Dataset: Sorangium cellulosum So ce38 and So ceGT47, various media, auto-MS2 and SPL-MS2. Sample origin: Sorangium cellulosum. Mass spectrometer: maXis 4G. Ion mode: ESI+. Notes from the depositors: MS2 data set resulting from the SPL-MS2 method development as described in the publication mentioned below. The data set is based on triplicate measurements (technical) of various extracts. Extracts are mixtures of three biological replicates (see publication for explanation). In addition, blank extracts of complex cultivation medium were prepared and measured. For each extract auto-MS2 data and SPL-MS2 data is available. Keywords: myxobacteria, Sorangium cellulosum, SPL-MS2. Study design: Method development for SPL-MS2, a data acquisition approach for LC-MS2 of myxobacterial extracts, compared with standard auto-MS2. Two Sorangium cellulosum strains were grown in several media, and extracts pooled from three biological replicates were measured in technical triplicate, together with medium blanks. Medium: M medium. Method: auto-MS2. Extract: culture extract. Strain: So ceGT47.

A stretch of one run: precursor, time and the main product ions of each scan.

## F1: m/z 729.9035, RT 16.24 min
strong (>30%): 589.5372 588.5338 570.5231
medium (5-30%): 590.5409 587.5242 586.5185 571.5269 568.5042 561.5203 560.5110 559.5055 552.5117 364.3201 362.3040 304.3004 302.2838 285.2571
weak (<5%): 711.5384 591.5397 572.5287 569.5107 365.3215 286.2618 207.2115

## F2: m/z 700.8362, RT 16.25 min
strong (>30%): 560.5099 559.5075
medium (5-30%): 589.5376 588.5328 570.5247 561.5128 558.5253 540.5149 533.4886 306.2784
weak (<5%): 279.2671

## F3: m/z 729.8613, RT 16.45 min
strong (>30%): 589.5357 588.5332 570.5236
medium (5-30%): 590.5403 587.5227 586.5172 571.5260 568.5046 559.5063 365.3242 364.3202 362.3051 304.3004 302.2850 285.2568 207.2115
weak (<5%): 711.5396 668.5026 660.5289 569.5110 561.5222 560.5089 552.5107 550.4962 305.3024 286.2623

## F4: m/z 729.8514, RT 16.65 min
strong (>30%): 589.5367 588.5335 570.5222
medium (5-30%): 660.5297 590.5414 587.5184 586.5182 572.5334 571.5254 568.5074 560.5129 559.5074 552.5125 365.3234 364.3203 362.3042 303.2868 302.2834 286.2618 285.2566 207.2109
weak (<5%): 711.5387 661.5333 569.5128 561.5182 337.2708 304.2974

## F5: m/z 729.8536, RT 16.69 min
strong (>30%): 589.5368 588.5338 570.5227
medium (5-30%): 660.5309 590.5441 587.5195 586.5177 572.5313 571.5248 568.5071 560.5093 559.5065 364.3190 362.3054 304.2993 302.2837 286.2637 285.2576 207.2115
weak (<5%): 711.5441 650.5035 569.5126 561.5207 553.5145 552.5132 365.3250 292.2624 287.2734

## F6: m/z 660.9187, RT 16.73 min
strong (>30%): 618.4931 617.4888 395.2544 279.2677
medium (5-30%): 650.5073 619.4946 522.4948 521.4889 405.2098 396.2583 377.2431 298.2805 297.2772 281.2838 280.2724 263.2736 261.2572 253.2530 235.2412 167.1807
weak (<5%): 651.5107 636.5322 634.5110 612.3083 598.4770 193.1938 180.0430 173.0216

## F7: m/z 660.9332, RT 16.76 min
strong (>30%): 618.4925 617.4881 395.2527 279.2679
medium (5-30%): 658.5099 636.5315 636.5002 619.7361 619.4951 522.4934 521.4910 519.5150 377.2440 298.2825 297.2777 282.2885 281.2834 280.2719 264.2762 263.2734 261.2589 257.2480 235.2426 223.2419 221.2264 180.0425 173.0206
weak (<5%): 396.2571

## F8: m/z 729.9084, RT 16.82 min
strong (>30%): 589.5361 588.5336 570.5234
medium (5-30%): 590.5401 587.5206 586.5179 572.5333 571.5280 568.5109 560.5060 559.5063 552.5116 509.4928 365.3247 364.3203 362.3048 304.2979 302.2835 286.2602 285.2574 207.2111
weak (<5%): 711.5437 591.5463 344.2935 303.2883 266.2476

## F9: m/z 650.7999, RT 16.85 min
strong (>30%): 510.4940 509.4919
medium (5-30%): 511.4987 268.2641
weak (<5%): 383.2547

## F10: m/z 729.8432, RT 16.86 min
strong (>30%): 589.5371 588.5336 570.5223
medium (5-30%): 590.5440 587.5209 586.5157 572.5363 571.5265 568.5059 560.5109 559.5043 552.5104 364.3203 362.3063 304.2997 302.2836 285.2579
weak (<5%): 711.5396 569.5117 561.5216 557.4888 509.4941 365.3250 337.2742 303.2855 287.2752 286.2596 207.2103

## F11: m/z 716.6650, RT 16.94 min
strong (>30%): 577.5358 576.5336 574.5179 572.5388 558.5226 350.3047 304.2994
medium (5-30%): 578.5419 575.5208 573.5378 560.5078 559.5230 557.5117 556.5412 556.5081 555.5253 554.5286 540.5150 351.3085 348.3273 330.2749 316.3033 305.3037 302.2829 288.2755 287.2740 278.2495 272.2565

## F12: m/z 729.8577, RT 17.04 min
strong (>30%): 589.5368 588.5333 570.5221
medium (5-30%): 590.5430 587.5208 586.5169 572.5305 571.5256 568.5052 560.5114 559.5062 552.5128 510.4943 509.4918 364.3213 362.3033 304.2998 302.2828 286.2617 285.2569 207.2101
weak (<5%): 591.5534 591.5027 573.4834 557.4901 553.5165 303.2869 279.2664

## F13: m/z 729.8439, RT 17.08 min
strong (>30%): 589.5355 588.5338 570.5224
medium (5-30%): 590.5447 586.5160 572.5317 571.5255 568.5102 561.5238 560.5084 559.5065 552.5127 365.3225 364.3204 362.3042 344.2967 304.2997 302.2845 292.2667 286.2638 285.2565
weak (<5%): 711.5434 591.5474 587.5225 557.4926 553.5168 303.2863 263.2373

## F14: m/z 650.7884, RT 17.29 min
strong (>30%): 510.4950 509.4919
medium (5-30%): 511.4973 268.2631
weak (<5%): 426.2966 383.2539 211.2422

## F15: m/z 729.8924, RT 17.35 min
strong (>30%): 589.5356 588.5332 570.5210
medium (5-30%): 590.5413 589.5718 587.5227 586.5177 571.5637 571.5270 561.5195 560.5103 559.5073 552.5090 364.3202 362.3424 362.3021 310.2737 304.3022 303.2885 302.2828 285.2573
weak (<5%): 712.5435 572.5324 570.4841 568.5139 553.5160 305.3031 207.2105

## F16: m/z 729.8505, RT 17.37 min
strong (>30%): 589.5367 588.5336 570.5233
medium (5-30%): 713.5591 660.5336 650.5095 590.5456 587.5197 586.5192 572.5302 571.5250 560.5099 559.5086 557.4866 552.5129 365.3266 364.3197 362.3044 304.2989 302.2846 292.2624 287.2730 286.2722 285.2577
weak (<5%): 636.5289 591.5509 571.5621 553.5130

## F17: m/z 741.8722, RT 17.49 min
strong (>30%): 601.5365 600.5334 582.5228
medium (5-30%): 663.4927 605.5329 604.5598 603.5513 602.5458 584.5331 583.5270 565.5174 564.5102 400.2612 376.3195 358.3111 306.2785 302.2831 285.2576 207.2111
weak (<5%): 724.5422 680.4954 604.5291 566.5222 378.3378 377.3203 307.2834 304.3006 280.2607

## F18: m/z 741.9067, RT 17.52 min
strong (>30%): 601.5361 600.5325 583.5272 582.5220
medium (5-30%): 729.5532 662.4919 660.5287 651.5134 650.5130 604.5593 604.4933 603.5522 602.5454 586.5491 566.5171 565.5153 564.5123 509.4905 377.3262 376.3193 358.3102 308.2940 306.2799 302.2833 286.2612 285.2574 280.2622 207.2114

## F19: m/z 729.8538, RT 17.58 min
strong (>30%): 589.5370 588.5331 570.5232
medium (5-30%): 711.5466 591.5479 590.5420 589.5685 587.5152 586.5531 586.5200 572.5319 571.5629 571.5255 570.5571 560.5114 559.5065 552.5149 509.4911 365.3238 364.3211 362.3410 362.3047 337.2730 304.2980 302.2836 286.2614 285.2563 207.2109

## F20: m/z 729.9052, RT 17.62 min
strong (>30%): 589.5363 588.5330
medium (5-30%): 590.5430 588.5656 572.5381 571.5251 570.5547 570.5211 568.5071 561.5215 560.5074 559.5063 510.4922 509.4912 364.3188 362.3400 362.3052 337.2710 304.3000 302.2833 285.2570
weak (<5%): 586.5173 557.4923 552.5081 365.3225 363.3468 344.2937 286.2610

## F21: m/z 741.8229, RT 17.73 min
strong (>30%): 601.5358 600.5335 582.5225
medium (5-30%): 604.5624 603.5525 602.5430 584.5371 583.5272 565.5146 564.5099 376.3196 376.2590 358.3092 306.2793 302.2832 285.2587 280.2625 207.2119
weak (<5%): 724.5490 723.5485 663.4884 584.5043 566.5271 378.3320 377.3195 307.2828 303.2888 286.2623

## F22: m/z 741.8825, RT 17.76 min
strong (>30%): 601.5363 600.5322 582.5233
medium (5-30%): 723.5409 650.5123 604.5629 603.5533 602.5425 584.5270 583.5260 565.5153 564.5110 377.3233 376.3200 306.2791 302.2843 286.2591 285.2579 207.2109
weak (<5%): 725.5605 680.5024 662.4950 660.5323 585.5369 378.3358 318.2801 307.2804 263.2381

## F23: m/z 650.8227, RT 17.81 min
strong (>30%): 510.4938 509.4913
medium (5-30%): 511.4976 268.2637
weak (<5%): 211.2423

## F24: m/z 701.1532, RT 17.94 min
strong (>30%): 561.5406 560.5366 559.5056 542.5276 334.3098 304.3002
medium (5-30%): 683.5468 640.4999 563.4986 562.5435 557.4897 544.5347 543.5312 533.4908 335.3151 306.2779 305.3018 280.2637
weak (<5%): 548.5121 287.2733 256.2657

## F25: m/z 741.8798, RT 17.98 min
strong (>30%): 601.5380 600.5327 582.5220
medium (5-30%): 604.5638 603.5522 602.5448 584.5300 583.5245 565.5167 564.5140 377.3244 376.3199 306.2788 302.2831 286.2599 285.2581 280.2637 207.2095
weak (<5%): 724.5464 680.5001 662.4882 604.5319 585.5367 536.5150 467.3660 307.2825 304.3000 287.2709

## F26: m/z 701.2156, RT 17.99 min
strong (>30%): 561.5407 560.5375 559.5070 542.5271 304.2994
medium (5-30%): 683.5466 640.5071 563.5018 562.5466 543.5300 335.3127 334.3101 305.3039 287.2728
weak (<5%): 600.5259 558.4927 557.4910 547.5039 545.5323 544.5385 509.4919 306.2782 304.2652 280.2653 261.2531

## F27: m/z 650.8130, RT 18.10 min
strong (>30%): 510.4944 509.4911
medium (5-30%): 511.4950 268.2645
weak (<5%): 605.4860 426.2921 283.2632 277.2150

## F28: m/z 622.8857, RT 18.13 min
strong (>30%): 580.4774 579.4723 271.2624 269.2829 255.2679
medium (5-30%): 481.4931 383.2522 369.2399 365.2451 285.2791 270.2871 256.2716 253.2545 227.2363 197.2277 180.0417
weak (<5%): 482.4971 370.2403 351.2267 267.2664 241.2543 211.2400

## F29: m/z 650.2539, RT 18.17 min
strong (>30%): 510.4953 509.4913
medium (5-30%): 605.4889 579.4744 511.4986 383.2561 269.2811 268.2639
weak (<5%): 622.5150 606.4886 580.4802 426.3023 365.2430 285.2779 283.2611 270.2876 243.2287 211.2414

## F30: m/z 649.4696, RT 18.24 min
strong (>30%): 509.4911
medium (5-30%): 606.4903 605.4901 510.4958 285.2789 279.2655 269.2833 268.2653 211.2408
weak (<5%): 607.5018 426.2976 395.2513 383.2575

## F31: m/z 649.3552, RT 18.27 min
strong (>30%): 510.4950 509.4908
medium (5-30%): 623.5143 622.5151 606.4911 605.4914 511.4992 383.2549 285.2784 279.2668 270.2863 269.2838 268.2628

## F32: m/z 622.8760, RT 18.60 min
strong (>30%): 580.4764 579.4722 369.2391 271.2622 269.2836 255.2683
medium (5-30%): 581.4796 481.4961 383.2529 370.2442 365.2457 286.2793 285.2782 272.2668 270.2868 267.2666 256.2708 253.2532 227.2367 197.2272 180.0418
weak (<5%): 524.5455 483.5635 482.4985 351.2315 271.2899 241.2527 211.2429

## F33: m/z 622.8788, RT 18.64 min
strong (>30%): 580.4758 579.4730 269.2834 255.2676
medium (5-30%): 581.4792 482.4955 481.4970 383.2550 370.2455 369.2375 365.2440 351.2312 286.2824 285.2787 272.2647 271.2627 270.2866 256.2695 241.2515 227.2356 211.2428 197.2273 180.0418 173.0185
weak (<5%): 582.4832 271.2913

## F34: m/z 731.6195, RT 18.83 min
strong (>30%): 591.5510 590.5493 572.5382 364.3199 304.2995
medium (5-30%): 622.5140 592.5538 589.5726 588.5686 588.5339 573.5411 570.5573 570.5215 559.5042 365.3227 305.3023 287.2722
weak (<5%): 713.5551 671.5215 589.5385 574.5454 571.5604 561.5180 560.5103 554.5288 286.2700 285.2562

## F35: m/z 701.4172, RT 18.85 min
strong (>30%): 561.5409 560.5385 559.5063 429.0862 355.0696 223.0631
medium (5-30%): 543.5285 542.5278 446.1201 445.1190 430.0852 372.1007 371.1001 359.0279 357.0680 356.0693 342.0171 341.0179 334.3094 306.2766 305.3048 304.2997 297.0816 281.0506 279.2673 266.9987 263.2367 256.2640

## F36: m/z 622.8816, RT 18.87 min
strong (>30%): 580.4767 579.4727 271.2624 269.2836 255.2689
medium (5-30%): 589.5172 581.4742 482.5019 481.4960 383.2529 370.2427 369.2375 365.2438 287.2899 285.2784 272.2663 270.2878 256.2715 241.2510 227.2371 211.2412 198.2283 197.2272 180.0418 173.0206
weak (<5%): 351.2252 257.2737

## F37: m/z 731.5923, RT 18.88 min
strong (>30%): 591.5522 590.5487 572.5392 364.3206 304.2994
medium (5-30%): 713.5580 592.5535 589.5732 589.5366 588.5681 588.5353 573.5403 571.5612 570.5583 570.5204 559.5079 365.3243 305.3031 287.2733 285.2577
weak (<5%): 670.5171 579.4738 574.5432 554.5253 362.3388 310.2738 302.2838 288.2762

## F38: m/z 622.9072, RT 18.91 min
strong (>30%): 580.4767 579.4730 369.2395 271.2624 269.2843 255.2681
medium (5-30%): 581.4808 482.5010 481.4962 383.2561 365.2448 285.2784 270.2869 256.2725 241.2502 227.2354 197.2247 173.0198
weak (<5%): 370.2388 338.2722 286.2811 213.2221 212.2461 180.0412

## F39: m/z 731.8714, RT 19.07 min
strong (>30%): 591.5511 590.5496 572.5384 364.3201 304.2994
medium (5-30%): 670.5125 622.5139 592.5541 589.5724 589.5392 588.5665 588.5344 573.5411 571.5604 571.5217 570.5587 570.5237 560.5101 559.5095 554.5319 365.3238 362.3398 305.3029 287.2738 285.2567
weak (<5%): 623.5174 555.5333 310.2749

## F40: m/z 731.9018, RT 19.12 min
strong (>30%): 591.5510 590.5487 572.5373 304.2993
medium (5-30%): 592.5556 589.5726 589.5360 588.5678 588.5329 579.4728 574.5429 573.5400 571.5601 570.5581 570.5261 560.5100 559.5057 365.3237 364.3202 362.3409 305.3022 302.2877 287.2729 285.2582
weak (<5%): 729.5714 713.5650 303.2881 288.2778

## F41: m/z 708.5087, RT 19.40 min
strong (>30%): 664.4560 663.4519 608.3931 607.3878 551.3267 495.2641
medium (5-30%): 665.4580 636.5296 609.3979 572.5091 552.3295 535.5043 534.4942 496.2672 437.3611 436.3480

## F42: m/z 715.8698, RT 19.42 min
strong (>30%): 575.5569 574.5542 556.5423 304.2989
medium (5-30%): 713.5684 698.5603 697.5598 655.5245 654.5194 638.5310 636.5308 622.5135 576.5608 576.5050 575.5054 572.5290 572.4999 558.5458 557.5475 535.4910 516.4731 349.3269 348.3246 305.3034 294.2743 287.2711 280.2622 262.2526

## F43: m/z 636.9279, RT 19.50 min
strong (>30%): 593.4892 269.2834
medium (5-30%): 595.4970 594.4910 495.5102 495.4759 383.2529 365.2433 337.2732 286.2823 285.2784 270.2885 267.2674 241.2502 211.2438
weak (<5%): 599.5016 496.5116 384.2582 338.2779 227.2391

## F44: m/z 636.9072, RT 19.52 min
strong (>30%): 593.4892 285.2776 269.2836
medium (5-30%): 622.5122 594.4941 495.5151 384.2547 383.2535 365.2448 338.2764 337.2721 299.2950 293.2120 286.2813 270.2871 211.2410
weak (<5%): 595.4983 592.4492 366.2448 335.2578 267.2643 173.0192 155.0076

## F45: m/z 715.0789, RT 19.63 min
strong (>30%): 575.5591 574.5541 556.5438 262.2533
medium (5-30%): 697.5600 696.5406 654.5233 576.5628 576.5324 575.5047 574.5083 573.5022 572.5037 557.5446 534.4862 518.4891 517.4789 516.4764 504.4782 349.3289 348.3260 339.2909 305.3011 304.2986 280.2626 272.2598 263.2559 250.2534

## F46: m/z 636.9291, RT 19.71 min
strong (>30%): 593.4882 383.2555 285.2788 269.2836
medium (5-30%): 595.4924 594.4915 496.5140 495.5107 384.2590 365.2420 293.2123 286.2827 270.2872 241.2522 211.2414
weak (<5%): 271.2973 242.2574 180.0417

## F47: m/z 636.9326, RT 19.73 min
strong (>30%): 593.4888 269.2839
medium (5-30%): 594.4933 495.5151 383.2558 365.2432 285.2779 270.2860 241.2534 211.2423
weak (<5%): 622.5129 595.4973 299.2954 286.2826 271.2889 227.2363

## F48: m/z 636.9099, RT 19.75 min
strong (>30%): 593.4886 269.2838
medium (5-30%): 594.4919 495.5107 384.2568 383.2543 365.2426 285.2779 275.2006 270.2868 267.2687 241.2525 211.2422 180.0408
weak (<5%): 595.4930 496.5142 367.2444 366.2508 286.2816

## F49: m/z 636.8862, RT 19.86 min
strong (>30%): 593.4871 270.2852 269.2834
medium (5-30%): 595.4939 594.4929 496.5169 495.5111 493.4591 384.2583 383.2537 365.2433 286.2839 285.2769 271.2875 241.2514 180.0401
weak (<5%): 608.5568 538.5508 366.2472 211.2429

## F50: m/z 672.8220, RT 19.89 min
strong (>30%): 532.4769 531.4754
medium (5-30%): 533.4850 395.2547 279.2715
weak (<5%): 333.2014

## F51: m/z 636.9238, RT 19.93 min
strong (>30%): 594.4916 593.4892 285.2785 269.2831
medium (5-30%): 595.4913 495.5106 494.4635 493.4566 384.2583 383.2532 365.2440 286.2797 270.2863 211.2421
weak (<5%): 622.5079 335.2576 287.2893 267.2647 261.2227 241.2527 180.0434 155.0108
